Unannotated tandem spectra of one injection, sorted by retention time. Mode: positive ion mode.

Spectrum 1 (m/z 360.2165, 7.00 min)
```
105.0338	14,
163.0747	100,
164.0791	12,
251.0471	4,
288.0967	4,
301.1242	3
```

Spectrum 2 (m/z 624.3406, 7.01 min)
```
105.0326	12,
106.0360	7,
148.1210	4,
163.0759	100,
164.0811	11,
178.9978	4,
179.0616	5,
217.1447	6,
221.1197	19,
222.1165	12,
229.1000	5,
249.1030	4,
253.1516	4,
254.9293	4,
261.1088	4,
281.2304	4,
309.1264	4,
325.2076	4,
337.1033	7,
362.1815	5,
365.1519	7,
369.1358	4,
370.1302	7,
371.0742	4,
427.1786	7,
435.3244	5,
516.3165	5,
522.8151	4
```

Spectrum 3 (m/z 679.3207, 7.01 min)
```
145.0280	3,
337.1048	56,
338.1082	22,
365.1360	100,
366.1406	21,
367.1400	6,
436.0061	4,
669.9256	3,
675.9842	4,
677.4583	4
```

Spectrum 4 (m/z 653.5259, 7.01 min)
```
155.0974	6,
324.1970	3,
337.1040	100,
338.1088	26,
339.1118	4
```

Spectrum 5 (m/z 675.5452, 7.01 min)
```
337.1048	44,
338.1075	4,
365.1359	100,
366.1380	11
```

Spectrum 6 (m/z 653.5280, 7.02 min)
```
337.1050	100,
338.1078	24,
339.1112	8
```

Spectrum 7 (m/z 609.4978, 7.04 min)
```
102.0647	29,
133.0846	55,
134.0853	29,
163.0765	70,
166.0911	26,
222.1331	31,
249.1471	25,
253.8734	25,
255.2088	26,
263.1755	25,
289.1541	27,
295.1417	26,
339.2088	27,
346.2203	27,
347.7164	29,
377.2216	25,
390.7379	30,
394.2079	27,
412.3572	25,
458.1333	26,
489.4303	35,
526.6911	31,
565.5646	35,
578.2306	35,
589.7905	27,
593.3904	37,
600.9248	84,
601.4391	100
```

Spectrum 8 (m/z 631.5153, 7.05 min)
```
155.0975	8,
221.1327	7,
240.1479	8,
261.1095	33,
261.1700	7,
262.1168	7,
275.1753	8,
289.1440	7,
295.2339	8,
319.1855	8,
337.1066	13,
338.1209	7,
365.1290	8,
385.1538	7,
409.1267	12,
409.8337	7,
410.1279	13,
413.1691	8,
425.2670	7,
428.1213	7,
483.3705	7,
498.7905	8,
507.2018	33,
508.2062	9,
607.4085	7,
611.5118	7,
615.4415	7,
629.2368	100
```

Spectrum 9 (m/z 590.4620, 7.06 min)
```
102.0708	15,
103.0740	14,
117.0905	12,
133.0867	40,
144.0779	14,
147.1115	12,
161.1298	14,
177.1196	15,
311.2578	22,
337.1005	20,
338.1134	13,
345.2260	12,
365.1270	17,
380.1408	12,
427.3032	13,
480.8067	13,
524.6263	14,
570.3832	13,
578.9120	39,
579.4117	21,
580.4185	13,
581.3911	41,
581.8913	38,
587.4257	100,
587.5139	15,
587.9263	91,
588.4266	64,
588.9296	28
```

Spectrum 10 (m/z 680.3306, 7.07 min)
```
337.1048	44,
338.1083	10,
365.1362	100,
366.1396	28,
367.1379	4
```

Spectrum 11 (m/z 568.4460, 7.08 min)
```
117.0884	6,
133.0849	20,
155.1001	7,
177.1118	13,
188.1070	7,
199.1236	7,
221.1358	16,
239.1416	6,
339.7255	8,
396.2872	6,
419.2168	6,
433.4944	6,
458.7993	8,
459.2875	10,
466.2461	6,
535.2354	6,
556.8950	28,
557.4005	20,
557.9044	10,
559.3843	17,
559.8873	22,
560.3894	11,
564.9267	6,
565.4107	81,
565.9089	100,
566.1135	6,
566.4139	54,
566.9113	19
```

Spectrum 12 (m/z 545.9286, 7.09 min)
```
111.0708	9,
117.0884	7,
131.0727	11,
133.0874	28,
173.0892	7,
177.1150	7,
221.1417	9,
230.1456	8,
276.1525	7,
285.2761	9,
297.2462	8,
319.1694	8,
329.3056	11,
337.1053	35,
395.3063	8,
419.7503	8,
422.2550	7,
436.8538	7,
525.2834	8,
534.8828	34,
535.3955	17,
535.8915	16,
537.3619	16,
537.8677	15,
538.3857	8,
543.3948	100,
543.9004	79,
544.3953	20
```

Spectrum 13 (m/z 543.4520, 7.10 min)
```
102.0687	8,
124.0797	16,
125.1323	8,
133.0847	32,
135.1047	8,
159.1170	8,
177.1111	11,
210.1184	10,
216.0971	8,
245.1431	11,
317.6985	11,
321.1862	10,
337.1031	19,
413.2740	8,
435.3587	8,
438.3298	9,
485.3481	9,
489.0255	9,
490.8474	9,
515.3456	13,
534.8875	100,
535.3865	40,
535.6949	9,
535.8832	37,
537.3624	29,
537.8654	36,
538.3711	15,
540.4151	9
```

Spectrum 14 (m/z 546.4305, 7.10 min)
```
133.0899	19,
134.0875	9,
144.0838	10,
222.1479	10,
242.2536	10,
265.1614	11,
274.1735	12,
305.7450	10,
333.1817	11,
337.1028	43,
352.7430	11,
377.2079	14,
383.7346	10,
422.2410	10,
506.5687	10,
523.3607	12,
526.8748	20,
534.0015	10,
534.8843	36,
535.3839	25,
535.8796	16,
537.3625	27,
537.8621	24,
538.3696	18,
543.2929	10,
543.3987	100,
543.8965	91,
544.3975	57
```

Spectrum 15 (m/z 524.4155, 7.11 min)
```
124.0829	11,
133.0887	18,
166.0936	11,
177.1100	22,
178.1158	11,
210.1184	12,
221.1326	19,
265.1625	10,
271.1139	10,
295.6849	16,
329.3065	14,
361.2853	10,
362.7341	10,
365.1540	11,
377.2105	15,
396.2789	11,
418.2539	11,
428.7425	12,
512.8752	65,
513.3731	33,
513.8729	45,
515.3491	65,
515.8486	57,
516.3549	20,
521.3817	85,
521.8868	100,
522.3901	36,
522.8816	14
```

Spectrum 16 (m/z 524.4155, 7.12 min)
```
89.0601	11,
117.0874	12,
122.0600	11,
127.1105	12,
177.0903	10,
177.1141	15,
222.1389	16,
276.1575	11,
298.6735	12,
329.2954	11,
365.3439	11,
375.1910	14,
396.7935	11,
401.2494	12,
414.7585	15,
447.3289	11,
477.3741	11,
512.8713	46,
513.3743	100,
513.8713	13,
514.3738	12,
515.3448	77,
515.8480	43,
520.2722	12,
521.3863	100,
521.8831	76,
522.3853	61,
522.8935	16
```

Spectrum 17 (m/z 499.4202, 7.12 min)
```
89.0601	10,
133.0853	20,
177.1111	16,
218.1008	11,
243.1518	18,
254.1490	10,
265.1691	13,
275.2344	11,
296.2047	10,
330.2373	10,
337.0970	11,
337.2012	11,
350.2789	11,
377.2126	13,
383.7384	11,
384.2340	11,
393.2529	19,
471.3144	12,
479.3962	12,
483.3530	10,
490.8600	100,
491.3583	64,
491.8544	35,
492.3589	26,
493.3363	41,
493.8340	43,
494.3372	16,
494.8355	11
```

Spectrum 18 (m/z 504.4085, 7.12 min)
```
121.0583	5,
133.0865	5,
134.0944	5,
144.0742	5,
145.0855	5,
166.0986	6,
188.1013	10,
210.1212	11,
222.1508	6,
232.1281	9,
265.1723	7,
271.1760	5,
299.1685	6,
327.2109	5,
333.1888	11,
377.2112	6,
393.2056	5,
395.2248	7,
463.2518	7,
493.3345	62,
493.8382	30,
494.3368	11,
497.8581	6,
500.8835	6,
501.3766	9,
501.8505	100,
502.3528	50,
502.8548	24
```

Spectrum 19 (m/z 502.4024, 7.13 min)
```
102.0678	8,
133.0844	35,
148.0557	8,
177.1144	16,
188.0971	13,
240.1122	7,
243.1611	8,
333.1897	10,
342.1920	8,
352.2538	11,
358.8255	8,
372.2840	9,
403.2272	8,
412.3609	10,
419.2244	9,
481.2677	15,
490.7767	10,
490.8567	83,
491.3619	47,
491.8575	12,
492.3645	12,
492.8473	11,
493.3376	100,
493.8404	41,
494.3403	20,
499.3706	59,
499.8731	70,
500.3789	31
```

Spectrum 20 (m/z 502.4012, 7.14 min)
```
102.0647	10,
117.0925	14,
133.0843	13,
178.0945	14,
188.1150	10,
255.9938	8,
265.1691	18,
285.2824	11,
329.3066	12,
333.1817	10,
352.2427	10,
384.2306	10,
384.7387	12,
395.2294	9,
413.3143	9,
421.2460	15,
453.2946	8,
482.8474	9,
490.8578	69,
491.3616	76,
491.8636	25,
493.3378	72,
493.8382	41,
494.3343	19,
499.3691	83,
499.8749	100,
500.3731	23,
500.8704	17
```

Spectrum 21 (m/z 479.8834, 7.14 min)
```
133.0864	34,
155.0992	21,
169.9178	14,
177.1111	13,
199.1331	14,
221.1333	31,
232.1301	15,
253.1389	14,
265.1627	16,
275.2213	16,
276.1523	21,
285.2772	14,
308.7245	14,
362.2166	26,
370.7299	31,
371.2378	18,
468.8434	100,
469.3463	93,
469.8468	43,
470.3478	22,
471.3204	84,
471.8276	51,
472.3311	14,
472.8280	22,
473.3256	15,
477.3592	71,
477.8604	71,
478.3627	36
```

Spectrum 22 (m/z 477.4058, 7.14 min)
```
109.0974	5,
118.0994	8,
133.0850	15,
177.1137	5,
221.1414	9,
241.2489	4,
243.1487	8,
254.1376	5,
265.1646	7,
285.2753	4,
299.2064	5,
338.8571	4,
362.2175	6,
362.7294	5,
373.2148	9,
374.2635	5,
377.2161	6,
460.3272	7,
460.8307	6,
461.3420	7,
468.5021	5,
468.8448	100,
469.3455	66,
469.8475	20,
471.3216	37,
471.8214	28,
472.3293	10,
475.8507	5
```

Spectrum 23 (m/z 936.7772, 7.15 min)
```
133.0882	61,
143.0880	73,
177.1056	61,
234.1317	64,
305.1508	76,
313.3212	76,
351.2136	73,
365.1250	100,
399.2622	64,
407.2937	73,
462.8004	61,
484.9100	58,
504.3024	58,
700.3554	58,
741.0167	70,
837.3738	64,
839.5554	52,
919.5454	52,
919.6597	79,
920.6700	64,
933.6436	67
```

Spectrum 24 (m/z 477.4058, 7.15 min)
```
124.0839	4,
133.0859	10,
155.1074	4,
177.1139	7,
199.1282	5,
210.1177	7,
221.1321	5,
243.1531	3,
266.1673	3,
276.1608	6,
308.2168	5,
329.3167	4,
331.7509	4,
333.1875	7,
337.1071	4,
352.7526	4,
362.7234	3,
370.7386	12,
371.7370	5,
373.2137	8,
468.8445	100,
468.9542	5,
469.3464	36,
469.8489	21,
470.3486	9,
471.3230	41,
471.8282	20,
472.3224	8
```

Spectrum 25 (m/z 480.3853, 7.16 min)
```
122.0623	8,
133.0874	33,
177.1111	12,
232.1329	9,
241.2490	8,
243.1457	14,
285.2763	13,
329.3132	9,
362.2246	8,
373.2127	9,
373.7149	14,
399.2727	13,
437.2358	10,
459.2781	8,
460.3333	16,
460.8522	8,
468.8451	67,
469.3444	100,
469.8434	28,
470.3425	12,
471.3210	73,
471.8229	65,
472.3279	25,
472.8447	10,
477.3599	24,
477.8633	39,
478.3568	14,
478.8583	10
```

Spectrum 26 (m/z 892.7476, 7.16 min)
```
115.0534	19,
117.0904	18,
131.0840	21,
133.0832	18,
141.1256	21,
157.1967	25,
177.1063	16,
221.1400	18,
227.9699	20,
261.9544	17,
294.9538	18,
296.8861	21,
309.1826	17,
329.3111	18,
348.2207	20,
353.2174	16,
373.8676	17,
391.0090	18,
409.2462	17,
499.8832	21,
543.9960	18,
578.3594	19,
595.2929	20,
639.4092	19,
728.3315	18,
741.5799	20,
875.6295	100,
876.6399	21
```

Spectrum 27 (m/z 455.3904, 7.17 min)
```
133.0859	14,
144.0763	6,
152.0595	7,
155.0999	6,
177.1084	12,
210.1131	6,
221.1392	7,
230.1544	6,
243.1418	6,
274.1801	6,
286.7317	6,
340.2016	9,
348.7243	10,
351.2010	19,
371.0052	6,
374.2675	9,
415.2609	8,
427.3021	7,
438.3206	8,
445.8796	7,
446.8326	82,
447.3307	55,
447.8368	25,
448.3371	12,
448.3768	6,
449.3092	100,
449.8110	21,
450.3131	12
```

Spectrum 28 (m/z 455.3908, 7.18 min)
```
133.0869	14,
139.1486	7,
144.0770	7,
199.1330	8,
252.0046	7,
253.1706	8,
263.1270	7,
274.1801	8,
325.2883	7,
328.7665	8,
333.1776	9,
340.7195	13,
348.7209	12,
349.2238	7,
351.2009	11,
351.7020	8,
371.7831	11,
405.2821	8,
424.2098	8,
438.8336	7,
439.3462	8,
446.8318	100,
447.3340	65,
447.8357	12,
449.3128	81,
449.8074	59,
450.3090	14,
453.3420	8
```

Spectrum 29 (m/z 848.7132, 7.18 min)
```
113.1326	16,
117.0930	20,
133.0862	17,
193.1162	16,
223.1506	20,
241.2459	18,
245.9283	21,
257.0256	16,
274.9279	19,
282.9568	18,
292.8474	20,
309.1882	49,
327.1987	19,
339.9378	16,
365.1327	24,
397.9985	21,
424.9472	16,
427.2166	20,
471.9643	20,
505.2630	16,
505.3971	17,
635.3786	38,
699.4457	20,
790.8452	17,
808.0001	18,
827.8338	19,
831.6044	100,
832.6180	31
```

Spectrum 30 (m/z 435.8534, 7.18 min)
```
133.0877	16,
161.0666	10,
173.1440	8,
177.1113	10,
188.1006	22,
199.1273	10,
254.1471	9,
259.1720	8,
276.1523	8,
318.1960	20,
329.1875	55,
329.3003	11,
329.6880	14,
330.2390	9,
340.2053	9,
371.7869	10,
416.8086	13,
421.2339	10,
424.8156	39,
425.3195	24,
425.8188	22,
427.2965	100,
427.7099	11,
427.7972	53,
428.2978	19,
428.7955	9,
433.3366	10,
433.8323	14
```

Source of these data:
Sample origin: Homo sapiens
Instrument: maXis
Material: skin swab
Dataset: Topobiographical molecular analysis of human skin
